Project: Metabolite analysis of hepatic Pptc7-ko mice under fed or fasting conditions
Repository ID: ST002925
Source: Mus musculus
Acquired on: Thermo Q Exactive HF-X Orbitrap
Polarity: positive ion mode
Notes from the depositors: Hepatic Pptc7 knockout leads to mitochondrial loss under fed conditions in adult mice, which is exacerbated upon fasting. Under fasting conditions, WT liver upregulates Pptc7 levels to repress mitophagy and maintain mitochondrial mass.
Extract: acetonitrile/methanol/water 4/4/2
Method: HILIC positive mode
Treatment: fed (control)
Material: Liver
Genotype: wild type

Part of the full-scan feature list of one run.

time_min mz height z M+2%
10.95 145.061 4.1e5 - -
10.95 392.149 4.1e5 - -
10.95 276.119 3.4e5 - -
10.96 100.087 1.7e6 - -
10.96 335.073 5.2e5 - -
10.97 131.082 7.3e5 - -
10.97 349.667 6.7e5 - -
10.97 346.485 6.5e5 - -
10.98 559.158 1.4e6 1 -
10.98 110.072 1.2e6 - -
10.99 353.112 3.0e6 1 -
10.99 717.115 1.8e6 1 -
10.99 288.253 8.2e5 1 -
10.99 323.144 5.3e5 - -
10.99 386.026 4.8e5 - -
10.99 97.029 3.4e5 - -
11.00 219.098 1.9e6 1 -
11.00 347.646 5.9e5 - -
11.00 755.100 3.4e5 1 -
11.00 345.071 3.1e5 - -
11.00 364.065 3.0e5 - -
11.00 346.055 2.8e5 - -
11.01 243.145 7.6e5 - -
11.01 258.109 5.5e5 - -
11.01 190.107 2.9e5 - -
11.02 100.087 2.8e6 - -
11.02 266.088 2.4e6 1 4
11.02 131.082 2.0e6 - -
11.02 262.128 1.8e6 1 -
11.02 401.214 1.5e6 1 -
11.02 129.066 1.1e6 - -
11.02 231.069 1.0e6 - -
11.02 225.207 8.0e5 - -
11.02 157.074 4.5e5 - -
11.02 219.134 3.6e5 - -
11.02 120.081 3.3e5 - -
11.02 392.034 3.2e5 - -
11.02 144.077 2.9e5 - -
11.02 465.149 2.8e5 - -
11.02 289.150 2.7e5 - -
11.02 196.097 2.6e5 - -
11.03 157.061 2.3e6 1 -
11.03 164.092 1.9e6 - -
11.03 134.081 1.1e6 - -
11.03 721.507 7.5e5 - -
11.03 230.248 4.7e5 - -
11.03 133.032 4.6e5 - -
11.03 137.059 4.0e5 - -
11.03 146.081 3.9e5 - -
11.03 724.507 3.7e5 1 -
11.03 150.058 3.7e5 - -
11.03 168.077 3.3e5 - -
11.03 250.128 3.3e5 - -
11.03 233.150 3.0e5 - -
11.03 229.118 2.9e5 - -
11.03 473.264 2.7e5 - -
11.03 96.045 2.7e5 - -
11.04 306.129 2.1e6 1 -
11.04 76.076 1.6e6 - -
11.04 111.056 1.5e6 - -
11.04 347.180 1.3e6 1 -
11.04 178.107 1.2e6 - -
11.04 266.123 5.7e5 - -
11.04 144.982 5.6e5 - -
11.04 468.020 5.3e5 - -
11.04 108.056 4.7e5 - -
11.04 708.512 4.2e5 1 -
11.04 370.162 3.9e5 - -
11.04 174.087 3.7e5 - -
11.04 394.127 3.6e5 - -
11.04 460.269 3.3e5 - -
11.04 389.178 3.2e5 - -
11.04 146.980 2.7e5 - -
11.04 152.071 2.6e5 - -
11.05 504.025 1.6e6 1 -
11.05 186.087 1.4e6 - -
11.05 332.145 1.0e6 - -
11.05 292.139 5.7e5 - -
11.05 345.106 5.7e5 - -
11.05 118.123 5.4e5 - -
11.05 213.123 3.0e5 - -
11.05 360.188 2.7e5 - -
11.06 631.149 2.8e6 1 -
11.06 324.129 6.1e5 - -
11.06 653.131 5.4e5 - -
11.06 993.225 3.9e5 1 -
11.06 330.191 3.9e5 - -
11.06 155.081 3.9e5 - -
11.07 112.051 1.5e6 - -
11.07 824.522 1.4e6 1 19
11.07 347.156 1.2e6 - -
11.07 346.040 4.2e5 - -
11.08 162.210 1.6e6 - -
11.08 240.053 8.5e5 - -
11.08 162.583 4.7e5 - -
11.08 161.967 3.1e5 - -
11.08 142.939 3.1e5 - -
11.09 538.084 6.2e5 - -
11.09 334.581 6.0e5 - -
11.09 541.062 3.1e5 - -
